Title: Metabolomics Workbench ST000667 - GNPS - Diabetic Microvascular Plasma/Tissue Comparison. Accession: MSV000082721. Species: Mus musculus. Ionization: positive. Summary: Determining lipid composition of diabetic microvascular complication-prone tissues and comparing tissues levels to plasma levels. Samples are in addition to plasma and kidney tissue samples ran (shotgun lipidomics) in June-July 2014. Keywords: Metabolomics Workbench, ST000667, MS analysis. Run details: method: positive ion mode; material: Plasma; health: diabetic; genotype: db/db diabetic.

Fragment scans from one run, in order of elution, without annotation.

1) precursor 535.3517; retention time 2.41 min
524.368 100
487.277 43
535.352 30
184.073 18
506.358 14
104.107 9
341.302 6
490.310 3
146.982 2
475.234 2
86.097 2
508.315 1
526.347 1
295.191 1

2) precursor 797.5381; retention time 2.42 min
546.349 100
524.369 78
547.354 42
525.373 29
797.534 27
487.278 24
184.072 8
488.280 7
506.361 6
104.107 5
507.369 2
341.304 2
627.470 1
185.077 1

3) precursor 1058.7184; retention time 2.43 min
1058.718 100
1047.733 76
524.371 19
546.351 10
506.356 2
487.280 2
627.470 1
538.391 1
104.106 1
797.032 1
1048.753 1

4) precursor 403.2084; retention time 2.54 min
343.206 100
339.216 10
59.060 8
321.210 7
245.043 7
200.968 7
344.166 6
390.970 3

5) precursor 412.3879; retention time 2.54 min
376.317 100
412.389 56
59.063 31
217.018 27
218.020 22
395.352 8
377.326 8
394.386 6
395.237 4
376.384 3
149.027 3
109.102 3
293.004 3
352.321 2
377.349 2
217.108 2
352.045 2
327.230 2
356.202 2
395.334 2
151.027 2
377.224 2
395.316 2
310.977 2
371.225 1
331.326 1
151.145 1
232.973 1
100.117 1
397.074 1
359.328 1

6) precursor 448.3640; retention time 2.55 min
448.363 100
59.063 65
195.035 26
254.095 20
196.039 18
406.254 18
388.245 14
253.089 13
390.063 8
372.057 7
388.228 7
387.241 7
413.298 6
299.258 5
117.971 4
116.970 4
407.333 4
157.081 4
347.184 4
60.066 3
431.322 3
134.977 3
109.102 2
347.210 2
111.113 1
395.246 1
69.072 1
69.081 1
85.064 1

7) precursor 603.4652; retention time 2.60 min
603.466 100
321.211 52
483.214 26
543.237 21
339.219 20
195.036 18
395.175 18
437.190 14
542.220 12
455.198 10
481.181 8
238.997 7
409.325 7
586.423 6
483.158 6
439.202 5
543.174 5
586.396 5
413.189 5
499.240 5
439.157 5
541.225 4
521.184 4
59.063 4
320.214 4
568.384 4
217.020 4
457.198 4
501.137 4
497.237 4
481.217 4
409.300 4
501.167 4
376.316 4
256.962 4
543.198 3

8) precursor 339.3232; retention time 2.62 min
158.999 100
339.324 73
98.976 54
219.019 49
321.211 44
321.283 32
177.007 30
256.966 25
219.051 21
159.034 15
237.028 13
214.960 12
279.077 12
59.063 11
278.962 11
172.947 10
279.038 9
95.088 8
137.129 8
196.928 8
114.963 8
69.071 8
321.319 7
195.034 6
207.219 6
83.085 5
81.070 5
109.104 5
57.076 4
303.266 4
174.947 4
279.281 4
97.099 4
227.090 4
223.105 3
279.065 3

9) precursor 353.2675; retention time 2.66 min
353.265 100
293.004 31
232.983 24
250.995 19
311.010 10
148.888 10
336.294 4
59.065 3
269.008 2
128.950 2
146.872 2
111.119 2
335.326 2
192.172 2
107.085 2
109.103 2
151.151 2
232.253 2
336.184 1
335.289 1
318.289 1
55.055 1
236.204 1
69.072 1
123.116 1
119.090 1
116.970 1
95.090 1
219.178 1
97.099 1
159.110 1
148.947 1
202.928 1
99.085 1
137.128 1

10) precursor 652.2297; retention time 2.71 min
635.294 100
635.270 21
184.069 4

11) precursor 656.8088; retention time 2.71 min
639.310 100
583.246 42
637.300 19
582.245 10
527.186 9
581.243 8
656.806 4
526.180 4
337.023 3
654.332 2
339.028 2
394.084 2
640.310 2
525.183 2
638.307 2
338.030 2
395.089 2
471.124 2
470.119 2
393.082 1

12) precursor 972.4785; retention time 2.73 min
637.302 100
654.327 24
972.478 16
581.243 15
525.175 2

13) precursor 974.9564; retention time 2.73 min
637.300 100
659.284 80
974.958 64
581.236 16
654.326 14
639.309 12
638.299 10
582.241 7
661.327 6
583.254 5
640.343 4
640.311 3
581.256 3
654.298 3
662.319 2
643.316 2
656.319 2
638.277 2
337.299 2
393.085 1
660.283 1
635.283 1

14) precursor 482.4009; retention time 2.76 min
482.404 100
283.175 78
341.301 18
465.381 16
133.086 16
177.110 8
89.061 7
447.381 6
357.066 6
201.041 6
283.055 5
195.119 4
464.311 4
310.304 4
223.065 4
341.345 4
429.372 3
239.139 3
209.013 3
447.288 3
225.064 3
59.061 3
221.144 2
441.301 2
221.131 2
299.080 2
321.208 2
288.272 2
381.225 1
373.115 1
339.205 1
281.063 1
140.991 1
133.106 1
465.311 1
464.416 1

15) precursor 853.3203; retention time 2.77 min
853.312 100
659.287 70
217.016 26
617.181 4
677.294 2
747.044 2
793.217 1
616.173 1
729.138 1
687.092 1
627.100 1
616.192 1

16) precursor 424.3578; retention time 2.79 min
239.147 100
424.363 85
407.342 59
149.023 36
407.264 33
133.085 31
323.224 24
341.235 22
285.297 21
407.325 18
89.059 15
167.035 14
59.063 13
319.988 13
58.065 12
123.116 12
195.036 11
351.348 10
177.112 10
405.949 9
284.289 8
407.224 7
407.403 7
151.102 7
325.297 7
124.118 6
406.260 5
214.986 5
84.085 5
321.287 5
279.167 5
81.071 4
405.926 4
383.246 4
347.225 3
195.128 3

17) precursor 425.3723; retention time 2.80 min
425.375 100
324.180 46
304.910 43
364.982 39
232.998 30
407.388 30
365.198 28
321.000 27
345.023 27
244.916 27
239.145 27
195.037 23
233.039 22
231.124 22
298.987 22
324.225 22
216.973 22
59.063 21
420.245 20
263.008 20
260.986 20
381.016 19
365.007 19
389.345 18
364.951 18
304.944 17
240.980 15
239.123 15
342.206 14
342.243 14
59.072 13
408.350 12
240.154 12
279.032 12
278.919 12
253.080 12

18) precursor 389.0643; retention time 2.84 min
195.035 100
116.968 31
371.053 19
389.062 7
134.978 4
152.989 3
329.008 2

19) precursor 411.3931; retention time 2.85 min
217.017 100
411.394 19
59.063 16
175.014 4
149.022 4
232.983 3
150.026 2
355.209 2
293.002 2
217.106 2
394.228 1
263.054 1

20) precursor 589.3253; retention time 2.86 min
395.070 100
589.330 60
201.043 44
59.063 13
195.032 6
529.178 6
515.232 6
219.046 5
232.989 5
158.016 2
250.993 2
217.014 2
497.228 1

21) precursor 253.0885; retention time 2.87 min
195.036 100
116.968 60
59.063 37
253.088 15
134.978 7
152.988 3
114.954 2
88.936 2

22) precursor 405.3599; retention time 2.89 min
195.041 100
319.275 85
300.977 83
259.004 77
241.022 74
344.978 67
259.033 58
251.048 57
195.032 50
167.042 46
284.944 40
59.063 32
116.963 13
59.068 9

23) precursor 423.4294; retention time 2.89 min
423.429 100
320.285 12
319.283 6
406.351 5
350.341 5
84.082 5
346.016 4
324.145 3
151.100 3
123.119 3
388.329 2
58.068 2
346.037 2
133.083 2
406.395 2
406.366 2
406.414 2
258.979 2
388.318 2
89.060 2
323.108 1
152.101 1
214.997 1
98.972 1
363.301 1
149.038 1
81.073 1
302.968 1
284.291 1
196.040 1
85.106 1
152.106 1
149.027 1
59.062 1

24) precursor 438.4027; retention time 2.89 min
239.149 100
421.364 79
133.086 26
89.060 20
337.242 17
59.064 16
149.022 16
403.336 10
151.101 7
379.278 7
275.980 6
123.116 5
403.251 5
95.085 5
149.134 4
133.095 4
177.106 4
155.107 3
421.401 2
420.353 2
195.030 2
151.147 1

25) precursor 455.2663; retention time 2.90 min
321.208 100
455.269 73
339.218 29
395.242 27
365.243 3
395.267 2
334.927 2
320.192 2
261.106 2
148.893 1
274.913 1
250.993 1
59.062 1
352.953 1

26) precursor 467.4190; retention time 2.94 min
467.417 100
295.317 75
313.327 48
449.391 46
59.062 37
449.311 33
424.290 25
347.241 22
294.317 21
273.170 18
195.044 13
449.322 13
404.372 11
347.225 10
345.077 10
363.304 9
450.355 9
409.252 8
195.098 8
342.987 8
180.983 7
321.023 7
312.321 7
249.199 7
407.030 6
407.257 6
393.284 5
393.301 5
363.218 5
345.040 5
217.019 4
405.265 3
233.035 2

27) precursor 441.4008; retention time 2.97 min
424.390 100
406.370 39
59.062 37
321.208 36
298.947 24
388.358 23
380.954 19
381.249 15
232.988 12
257.000 11
420.965 10
379.035 9
307.236 8
95.083 8
381.074 7
381.187 7
216.933 7
406.382 6
172.942 6
260.954 6
423.336 6
423.382 6
230.940 6
405.279 6
381.229 6
137.133 4
241.138 4
216.953 4
110.104 4
423.415 4
380.969 4
339.214 4
336.966 3
149.018 3
325.234 3
316.979 3

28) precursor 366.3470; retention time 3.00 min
59.063 100
366.350 27
348.320 14
349.297 10
195.036 10
313.255 10
71.089 5
149.026 5
59.932 4
349.273 3

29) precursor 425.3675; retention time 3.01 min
59.063 100
240.152 88
172.984 88
425.371 78
239.145 69
364.966 64
364.986 55
278.993 45
407.385 40
383.012 39
279.025 33
215.031 33
261.019 32
216.964 29
333.280 24
133.082 23
129.062 23
71.084 17
155.103 17
322.984 12
320.960 12
298.993 12
277.029 11
214.952 10
97.098 7

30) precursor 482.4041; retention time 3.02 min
482.398 100
283.172 61
133.085 18
465.385 16
341.307 10
59.063 8
89.061 7
465.127 7
465.347 7
465.368 7
177.112 6
97.080 4
429.375 3
255.157 3
195.037 3
151.148 2
464.405 2
131.066 2
465.316 2
464.315 2
447.426 2
177.124 1
341.010 1
288.255 1
283.051 1
224.061 1
297.086 1

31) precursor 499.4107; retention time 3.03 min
499.406 100
59.063 49
217.019 38
373.972 16
464.423 12
482.346 11
320.180 9
482.316 7
482.400 7
464.400 7
446.406 7
195.037 7
439.296 7
395.249 7
116.963 5
153.127 4
482.150 4
464.134 4
439.257 3
319.251 3
305.224 3
290.910 3

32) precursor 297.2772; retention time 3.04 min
297.273 100
149.021 45
280.170 31
215.176 24
214.955 24
97.103 20
117.965 18
195.908 17
180.974 16
176.934 16
69.072 14
265.019 13
59.063 13
95.083 12
206.085 12
195.951 11
192.951 11
150.027 10
57.069 9
55.057 6
163.151 5
57.077 3

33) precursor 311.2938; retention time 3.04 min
311.296 100
294.175 67
276.193 61
146.873 35
294.196 25
165.061 25
232.982 22
221.120 22
149.131 18
55.056 14
162.932 12
57.072 11
85.114 9
69.069 8
250.985 8
95.100 5
69.075 4
59.050 4
59.064 4

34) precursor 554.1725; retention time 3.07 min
371.101 100
355.070 76
223.063 31
281.051 25
266.998 18
554.173 17
537.147 9
207.033 7
285.008 6
297.081 6
225.042 5
519.137 5
299.065 4
341.017 3
73.047 3
268.979 2
429.088 2
445.116 2
265.015 1
359.032 1

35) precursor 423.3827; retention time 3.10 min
423.384 100
232.980 41
405.364 30
405.379 27
405.333 24
406.365 18
406.388 18
109.101 16
233.024 14
151.150 7
121.103 5

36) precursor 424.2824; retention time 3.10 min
424.280 100
239.145 25
237.148 21
407.340 19
406.369 18
222.127 11
422.266 8
204.946 7
185.145 7
265.147 6
237.168 6
151.100 5
96.999 2
166.062 2
149.022 2

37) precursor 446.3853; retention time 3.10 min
446.385 100
59.063 38
60.063 17
195.032 9
179.104 4
55.057 1

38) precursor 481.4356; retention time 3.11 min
481.434 100
59.063 27
347.225 9
282.051 8
338.973 8
361.016 6
421.263 6
421.028 6
281.054 5
437.179 4
464.135 3
266.999 2
225.040 2
195.031 2
256.959 2

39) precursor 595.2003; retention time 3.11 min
595.200 100
59.063 41
164.918 21
492.922 10
256.962 9
59.076 7
551.284 3

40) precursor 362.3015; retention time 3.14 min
327.286 100
345.302 38
283.261 31
327.251 22
201.162 18
253.247 16
109.105 15
316.229 11
81.069 9
83.085 8
57.074 6
81.092 6
167.182 5
119.085 2
